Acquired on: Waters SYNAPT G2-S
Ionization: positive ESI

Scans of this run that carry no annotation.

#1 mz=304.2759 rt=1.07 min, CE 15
91.047:54%,92.049:3%,95.053:3%,109.066:4%,141.056:3%,145.061:2%,151.087:2%,166.071:3%,212.221:74%,213.223:25%,221.062:3%,263.173:5%,266.004:5%,304.276:100%

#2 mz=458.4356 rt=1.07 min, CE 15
91.046:8%,198.207:7%,212.217:19%,212.222:39%,213.218:4%,214.048:3%,230.230:3%,248.194:3%,312.036:3%,340.302:2%,357.079:2%,360.710:2%,366.380:72%,367.382:23%,409.318:5%,410.426:2%,411.960:3%,422.301:3%,444.333:4%,458.436:100%

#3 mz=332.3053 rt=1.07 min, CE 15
91.048:22%,92.051:1%,240.250:48%,241.253:10%,332.306:100%

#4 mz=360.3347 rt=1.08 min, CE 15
91.048:16%,268.279:51%,269.282:16%,360.334:100%

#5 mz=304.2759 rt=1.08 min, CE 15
91.047:52%,110.049:2%,148.946:2%,175.082:2%,180.981:2%,186.959:2%,189.103:4%,200.092:2%,204.970:2%,212.222:54%,213.221:8%,213.232:4%,222.922:2%,250.949:2%,281.107:2%,304.276:100%

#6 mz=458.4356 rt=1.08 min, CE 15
58.060:3%,91.047:3%,186.097:2%,198.208:2%,212.222:22%,233.114:2%,238.122:4%,333.902:5%,366.382:53%,367.065:2%,367.370:2%,367.386:9%,368.379:2%,369.392:2%,376.241:2%,458.436:100%

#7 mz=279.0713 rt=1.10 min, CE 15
83.007:7%,93.867:14%,98.051:6%,114.085:15%,131.861:8%,161.015:9%,171.026:27%,173.036:8%,176.180:13%,184.141:6%,201.031:100%,201.171:10%,202.032:24%,219.112:6%,227.813:8%,243.210:5%,262.069:6%,263.142:5%,264.998:6%,267.022:5%,269.738:6%,279.072:59%

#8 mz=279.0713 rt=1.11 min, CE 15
78.977:7%,114.081:10%,125.843:23%,135.086:7%,140.958:11%,142.856:12%,148.880:21%,166.004:20%,171.021:18%,171.028:8%,172.911:8%,173.038:20%,177.077:10%,178.949:8%,181.072:9%,193.078:15%,201.031:100%,201.077:15%,202.031:25%,210.083:12%,234.096:15%,279.071:63%

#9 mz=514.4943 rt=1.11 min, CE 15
212.221:3%,229.075:2%,240.250:23%,241.250:2%,241.257:2%,251.193:2%,258.117:2%,285.989:3%,306.689:2%,332.092:2%,342.754:4%,347.120:3%,401.940:3%,422.439:66%,423.441:21%,514.494:100%

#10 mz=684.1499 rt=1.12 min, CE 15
207.014:12%,208.017:10%,221.068:32%,266.975:7%,281.031:26%,283.026:5%,324.961:8%,325.962:7%,340.993:100%,341.991:13%,342.987:9%,355.042:30%,356.043:7%,359.005:7%,400.957:7%,401.954:6%,429.049:15%,429.057:38%,430.054:31%,431.061:9%,640.338:10%,684.147:25%

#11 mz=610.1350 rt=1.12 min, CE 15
75.040:8%,147.054:32%,148.057:7%,149.029:13%,207.015:8%,221.064:33%,221.072:14%,264.996:10%,266.979:60%,268.974:14%,269.975:7%,281.028:50%,315.897:10%,326.938:10%,355.041:100%,356.038:9%,356.045:15%,357.041:11%,400.961:7%,489.012:8%,594.116:8%,610.139:14%

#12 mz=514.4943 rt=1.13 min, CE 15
95.078:1%,112.887:1%,212.220:2%,226.233:2%,226.238:4%,240.250:22%,241.258:2%,244.795:2%,269.279:1%,270.284:2%,306.100:2%,347.127:2%,403.088:2%,422.434:16%,422.442:32%,422.476:2%,423.444:11%,423.457:2%,470.367:2%,483.306:2%,485.158:3%,514.495:100%

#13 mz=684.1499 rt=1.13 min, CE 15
73.042:12%,147.054:27%,207.016:46%,209.012:9%,221.066:76%,222.069:10%,266.977:45%,281.029:37%,282.027:11%,326.961:13%,340.991:100%,341.989:70%,342.990:22%,355.041:51%,356.042:16%,357.053:9%,400.956:12%,401.949:10%,429.044:9%,429.058:65%,430.051:9%,684.149:45%

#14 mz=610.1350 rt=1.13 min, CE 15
73.042:19%,147.056:32%,184.070:38%,203.241:14%,207.014:17%,221.068:39%,222.064:9%,222.070:12%,227.188:11%,266.010:12%,266.979:35%,267.978:19%,268.974:9%,281.030:59%,282.031:16%,284.985:17%,326.942:23%,355.043:100%,356.036:13%,356.041:29%,400.951:12%,401.956:13%

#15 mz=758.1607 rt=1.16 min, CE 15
147.055:26%,207.016:21%,221.066:27%,266.981:7%,281.028:100%,282.027:11%,282.033:16%,283.026:8%,326.938:12%,327.939:7%,340.990:33%,341.986:10%,355.045:15%,415.006:21%,416.007:12%,429.056:16%,474.962:6%,503.061:5%,503.076:12%,504.066:6%,758.154:21%,758.169:7%

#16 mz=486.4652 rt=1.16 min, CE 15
76.106:3%,92.003:3%,112.101:3%,141.828:3%,212.221:13%,226.236:3%,234.808:3%,240.248:10%,264.882:3%,310.124:3%,316.272:4%,326.061:9%,330.818:3%,357.995:3%,389.780:3%,394.409:45%,395.413:8%,414.659:3%,459.872:3%,466.896:3%,477.138:3%,486.466:100%

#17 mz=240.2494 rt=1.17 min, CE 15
81.062:6%,86.011:6%,98.969:9%,119.060:14%,124.065:11%,131.065:7%,135.068:12%,141.058:12%,143.892:9%,153.076:6%,164.050:8%,165.095:6%,169.063:15%,173.073:8%,175.088:10%,179.070:8%,195.055:13%,200.080:6%,212.077:11%,212.091:12%,221.791:8%,240.250:100%

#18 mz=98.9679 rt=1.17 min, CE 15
58.542:68%,80.329:100%,85.907:85%

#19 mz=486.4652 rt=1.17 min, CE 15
161.071:4%,198.208:3%,209.111:3%,210.105:6%,212.217:9%,212.223:11%,213.221:4%,226.234:5%,238.082:4%,240.249:19%,240.256:4%,247.135:3%,254.748:5%,262.137:3%,271.074:3%,273.101:5%,350.088:3%,358.087:5%,394.410:46%,395.414:15%,396.415:5%,486.463:100%

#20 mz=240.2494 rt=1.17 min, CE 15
98.967:5%,120.045:5%,144.053:15%,146.058:6%,148.959:7%,153.090:18%,158.087:7%,171.054:11%,173.104:6%,185.073:7%,186.206:4%,214.069:4%,240.251:100%

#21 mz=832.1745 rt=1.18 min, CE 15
73.040:5%,147.054:6%,221.066:32%,221.071:9%,266.975:8%,266.980:14%,281.030:64%,282.030:9%,283.028:5%,326.937:10%,340.988:16%,340.998:6%,341.994:6%,355.041:100%,356.044:20%,357.038:12%,357.048:6%,400.951:7%,415.000:6%,429.050:6%,832.169:9%,832.183:11%

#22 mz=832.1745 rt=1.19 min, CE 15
147.056:15%,207.019:13%,208.019:6%,221.066:27%,221.071:14%,266.977:10%,281.028:45%,282.031:23%,326.940:6%,340.991:20%,341.990:5%,341.997:5%,355.040:100%,356.043:24%,357.036:9%,400.950:5%,415.008:7%,416.002:8%,429.055:6%,577.087:5%,719.886:5%,832.177:31%

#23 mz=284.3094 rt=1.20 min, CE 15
68.031:7%,76.063:6%,111.085:7%,119.013:5%,119.882:4%,135.063:6%,140.064:5%,143.049:5%,146.926:5%,151.196:8%,176.964:6%,183.178:14%,198.110:5%,198.154:5%,204.973:5%,219.141:7%,236.740:5%,240.213:5%,247.943:4%,253.928:4%,270.116:8%,284.308:100%

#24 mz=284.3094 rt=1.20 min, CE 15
121.089:7%,130.057:6%,159.079:7%,182.056:5%,186.061:4%,186.963:8%,187.080:5%,190.883:7%,203.128:5%,204.976:12%,222.915:5%,222.922:12%,224.992:5%,249.967:8%,250.946:10%,254.160:5%,268.272:10%,269.100:7%,270.259:5%,284.309:100%

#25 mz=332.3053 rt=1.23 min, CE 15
91.048:22%,92.051:2%,240.251:52%,241.253:10%,332.306:100%

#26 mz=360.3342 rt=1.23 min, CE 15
65.033:1%,91.048:12%,268.279:29%,269.283:9%,307.999:1%,360.334:100%

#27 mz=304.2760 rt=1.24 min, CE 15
81.067:3%,91.047:23%,92.051:2%,131.118:22%,169.924:3%,178.948:5%,205.832:3%,212.222:67%,213.225:17%,236.736:2%,238.951:2%,304.275:100%

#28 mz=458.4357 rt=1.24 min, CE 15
58.062:4%,65.034:2%,83.080:2%,91.046:3%,93.062:2%,119.077:3%,121.057:3%,135.070:3%,138.091:2%,198.205:5%,212.178:3%,212.220:36%,213.223:8%,245.104:2%,291.207:3%,293.065:3%,349.324:5%,366.380:56%,367.383:16%,368.390:8%,403.077:3%,458.437:100%

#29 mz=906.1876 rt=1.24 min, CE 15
73.042:17%,147.056:15%,207.017:19%,221.067:70%,266.979:39%,267.979:13%,268.975:10%,281.028:68%,340.991:73%,341.993:11%,342.991:13%,355.041:100%,356.042:44%,400.954:11%,414.998:10%,416.010:20%,429.051:64%,430.051:11%,430.059:29%,431.055:15%,651.092:11%,906.183:54%

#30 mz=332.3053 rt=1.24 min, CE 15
91.047:22%,92.051:2%,240.250:49%,241.253:9%,332.306:100%

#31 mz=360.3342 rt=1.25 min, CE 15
91.048:18%,268.279:53%,269.283:10%,269.288:3%,360.335:100%

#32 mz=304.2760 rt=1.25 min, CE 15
58.061:5%,83.053:4%,91.047:42%,92.050:6%,100.077:3%,146.081:2%,174.091:2%,212.222:66%,213.225:3%,247.069:3%,265.003:3%,268.061:2%,288.210:2%,304.277:100%

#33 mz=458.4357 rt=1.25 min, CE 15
91.048:7%,111.070:2%,114.885:3%,116.882:3%,126.094:3%,212.221:43%,213.224:8%,213.230:5%,350.145:3%,366.381:66%,366.920:2%,367.385:12%,368.382:3%,458.435:100%

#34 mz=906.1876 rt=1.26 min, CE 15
147.053:12%,207.015:15%,221.067:47%,266.979:7%,281.021:18%,281.029:33%,282.030:11%,295.079:8%,340.989:29%,340.996:20%,341.988:25%,355.041:100%,356.045:17%,357.036:10%,400.955:9%,429.052:56%,429.065:10%,430.057:12%,431.051:14%,671.256:7%,906.178:16%,906.199:29%

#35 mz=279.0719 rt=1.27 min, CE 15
80.068:5%,80.913:6%,85.081:5%,85.943:6%,93.062:6%,99.862:15%,107.041:5%,128.109:5%,130.933:11%,133.013:6%,144.070:6%,149.010:7%,168.071:6%,171.019:7%,171.025:22%,173.037:19%,174.042:8%,185.104:5%,201.032:100%,202.032:7%,205.181:9%,279.072:60%

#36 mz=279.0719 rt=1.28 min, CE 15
98.075:10%,105.064:4%,116.920:5%,122.989:11%,132.042:5%,134.845:5%,144.057:9%,154.067:6%,171.023:5%,171.059:4%,173.040:6%,196.946:7%,201.031:100%,229.936:17%,235.153:4%,239.111:7%,242.137:5%,249.215:4%,264.054:5%,265.997:7%,276.834:4%,279.071:54%

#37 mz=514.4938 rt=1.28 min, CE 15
106.142:2%,120.145:3%,210.868:2%,212.220:4%,237.911:2%,240.251:24%,319.109:2%,335.189:2%,367.157:2%,397.146:2%,400.367:2%,406.421:3%,408.434:4%,422.439:50%,423.439:11%,423.449:5%,427.926:2%,438.190:2%,451.167:2%,459.696:2%,473.366:2%,514.495:100%

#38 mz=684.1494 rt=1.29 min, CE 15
147.055:21%,207.016:28%,221.067:40%,222.066:8%,266.980:13%,281.029:12%,282.026:9%,317.239:8%,324.962:11%,326.954:7%,340.992:100%,341.992:29%,342.128:7%,342.986:18%,342.998:6%,355.043:27%,356.038:13%,356.046:10%,429.056:41%,430.057:25%,431.058:7%,684.144:14%

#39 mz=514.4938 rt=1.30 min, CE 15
114.054:2%,127.102:3%,186.911:4%,226.242:2%,240.250:29%,241.251:2%,241.257:3%,281.080:2%,284.093:3%,317.099:2%,347.126:2%,365.703:2%,388.933:3%,422.140:2%,422.439:48%,423.436:7%,423.443:12%,458.319:3%,461.189:3%,481.654:2%,499.317:2%,514.495:100%

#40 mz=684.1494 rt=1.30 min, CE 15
73.041:5%,147.055:21%,149.034:7%,207.017:37%,221.067:44%,222.070:13%,266.979:18%,281.030:27%,324.961:13%,340.993:100%,341.990:29%,342.001:6%,342.989:16%,342.998:8%,355.044:21%,356.041:12%,401.958:6%,429.052:54%,429.064:17%,430.056:31%,431.048:14%,684.148:32%

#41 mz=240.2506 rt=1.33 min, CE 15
52.014:9%,62.943:6%,71.056:16%,72.877:7%,86.057:9%,98.931:11%,99.024:6%,107.077:7%,125.041:7%,128.165:15%,130.984:9%,144.819:6%,149.859:18%,158.905:9%,171.106:7%,171.801:8%,173.098:8%,204.807:9%,206.135:6%,224.973:10%,227.023:7%,240.250:100%

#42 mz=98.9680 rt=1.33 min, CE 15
52.787:100%,58.049:49%,90.166:44%

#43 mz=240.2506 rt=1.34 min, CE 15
94.046:10%,98.973:5%,130.847:10%,133.927:17%,135.055:6%,140.133:10%,142.050:9%,157.093:9%,159.105:9%,173.070:9%,175.952:6%,176.094:6%,185.235:5%,193.155:9%,195.077:5%,202.086:9%,221.152:6%,223.034:14%,225.080:6%,231.833:6%,240.250:100%

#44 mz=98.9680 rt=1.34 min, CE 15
60.494:100%,77.050:75%

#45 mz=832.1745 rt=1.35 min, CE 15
73.041:8%,147.054:20%,207.015:23%,208.014:8%,221.067:40%,266.978:22%,281.028:65%,282.031:19%,324.962:5%,340.990:27%,341.993:7%,342.986:12%,355.043:100%,356.042:44%,357.039:8%,402.962:6%,415.008:7%,429.055:20%,430.052:7%,564.697:6%,832.165:11%,832.180:23%

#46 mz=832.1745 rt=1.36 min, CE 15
73.042:15%,147.054:15%,207.016:21%,221.069:31%,266.980:44%,267.977:8%,281.030:94%,282.031:39%,283.027:14%,340.992:23%,341.990:10%,355.030:17%,355.043:100%,356.041:54%,357.048:9%,400.952:15%,415.007:11%,429.052:14%,430.059:16%,503.067:8%,535.886:9%,832.174:46%

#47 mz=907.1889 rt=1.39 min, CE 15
73.041:12%,147.055:18%,207.016:28%,221.067:67%,222.069:13%,223.066:12%,266.978:12%,280.893:12%,281.027:43%,327.142:12%,340.990:100%,341.990:26%,341.999:17%,355.040:62%,356.040:33%,357.038:15%,358.039:13%,429.054:36%,430.058:33%,431.052:20%,503.072:12%,907.181:12%

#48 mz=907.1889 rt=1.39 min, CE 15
147.056:33%,207.016:39%,221.066:30%,222.068:19%,266.979:20%,281.029:100%,282.029:31%,327.946:13%,340.988:52%,340.996:14%,341.992:39%,342.988:12%,355.041:92%,356.039:19%,356.049:27%,357.041:29%,429.053:70%,429.063:41%,430.056:52%,431.054:12%,907.180:28%,907.198:13%

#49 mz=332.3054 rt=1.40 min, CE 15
91.047:20%,92.051:2%,240.251:44%,241.253:8%,332.306:100%

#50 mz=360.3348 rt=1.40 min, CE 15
91.047:12%,268.279:40%,269.282:12%,360.334:100%

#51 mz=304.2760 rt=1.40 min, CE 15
91.048:41%,92.051:7%,121.008:6%,150.119:2%,178.947:2%,206.044:2%,212.220:56%,304.277:100%

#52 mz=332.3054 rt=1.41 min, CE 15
91.047:19%,92.051:2%,240.250:50%,241.253:7%,332.305:100%

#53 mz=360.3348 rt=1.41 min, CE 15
58.062:1%,65.034:1%,91.047:9%,97.006:1%,123.074:1%,148.085:1%,153.076:1%,227.076:1%,268.276:19%,268.282:24%,268.811:1%,269.280:4%,269.285:7%,282.839:2%,283.083:1%,298.089:1%,299.921:1%,341.182:1%,360.335:100%

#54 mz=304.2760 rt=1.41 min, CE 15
91.048:37%,212.222:58%,213.226:8%,218.084:2%,250.958:2%,304.277:100%

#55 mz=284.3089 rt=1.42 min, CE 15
65.046:9%,68.069:10%,74.929:6%,81.015:11%,104.111:13%,113.074:10%,119.079:5%,135.079:7%,143.933:7%,167.046:7%,178.947:5%,185.148:5%,197.950:5%,214.886:5%,223.921:6%,227.910:8%,244.141:8%,246.719:5%,250.950:6%,276.122:6%,280.997:10%,284.310:100%

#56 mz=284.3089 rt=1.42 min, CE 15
95.078:2%,127.924:3%,136.056:4%,166.076:3%,167.112:2%,168.211:5%,176.109:2%,184.944:3%,197.028:5%,202.082:4%,203.115:3%,204.969:4%,212.860:4%,215.849:3%,226.133:2%,238.150:4%,250.947:8%,266.982:3%,267.975:3%,270.205:3%,272.746:4%,284.310:100%

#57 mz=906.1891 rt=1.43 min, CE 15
73.041:11%,207.018:19%,208.016:10%,221.068:47%,222.070:23%,266.979:21%,267.977:14%,268.974:10%,281.029:85%,282.029:15%,340.990:86%,341.994:51%,355.042:83%,356.044:35%,400.958:13%,415.011:14%,429.057:100%,430.055:25%,431.046:12%,431.058:12%,456.198:10%,906.181:93%

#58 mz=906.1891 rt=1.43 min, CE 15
87.999:12%,207.016:49%,221.068:76%,222.065:12%,223.067:12%,266.977:11%,267.978:10%,281.028:46%,282.030:19%,324.962:10%,340.990:52%,341.994:22%,342.991:12%,355.043:100%,356.043:22%,417.002:10%,417.010:12%,429.057:55%,430.052:29%,431.056:11%,432.053:9%,906.185:61%

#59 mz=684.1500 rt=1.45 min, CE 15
73.042:13%,147.054:34%,207.015:38%,221.068:40%,264.998:8%,266.979:19%,281.031:13%,282.028:8%,324.960:13%,340.991:100%,341.990:51%,342.987:12%,355.043:52%,356.040:24%,357.037:19%,400.952:24%,429.055:66%,430.051:41%,430.059:13%,431.053:15%,531.432:9%,684.152:26%

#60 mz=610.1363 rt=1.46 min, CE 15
73.041:28%,147.055:24%,221.065:59%,228.184:20%,250.948:19%,265.002:17%,266.925:14%,266.973:32%,266.980:73%,267.978:30%,268.977:12%,281.029:67%,284.987:13%,326.938:22%,355.029:13%,355.040:100%,356.037:35%,356.048:16%,357.039:58%,358.037:13%,400.951:24%,610.131:19%

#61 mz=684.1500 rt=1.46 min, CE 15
73.042:8%,147.055:23%,148.052:7%,207.017:31%,207.088:6%,208.019:6%,221.068:44%,266.978:18%,268.008:7%,281.026:8%,281.031:8%,324.965:13%,340.992:100%,341.993:29%,342.990:14%,355.044:40%,356.040:11%,357.046:6%,429.053:44%,430.057:27%,431.049:22%,684.146:24%

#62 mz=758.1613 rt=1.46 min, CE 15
106.042:7%,147.054:36%,149.034:16%,207.017:17%,221.069:19%,222.069:12%,266.978:19%,281.029:100%,282.028:41%,283.028:18%,326.940:14%,327.935:8%,327.946:9%,340.992:47%,341.993:15%,355.035:7%,355.043:22%,415.001:18%,429.053:23%,431.053:10%,503.063:22%,758.158:40%

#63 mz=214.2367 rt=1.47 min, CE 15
71.102:23%,78.101:16%,80.045:26%,99.004:19%,108.913:16%,116.124:20%,118.035:17%,120.868:20%,123.081:17%,129.058:17%,132.166:37%,141.186:17%,146.907:23%,147.891:49%,149.058:25%,153.948:28%,159.832:41%,185.931:36%,195.870:23%,200.062:17%,201.816:20%,214.236:100%
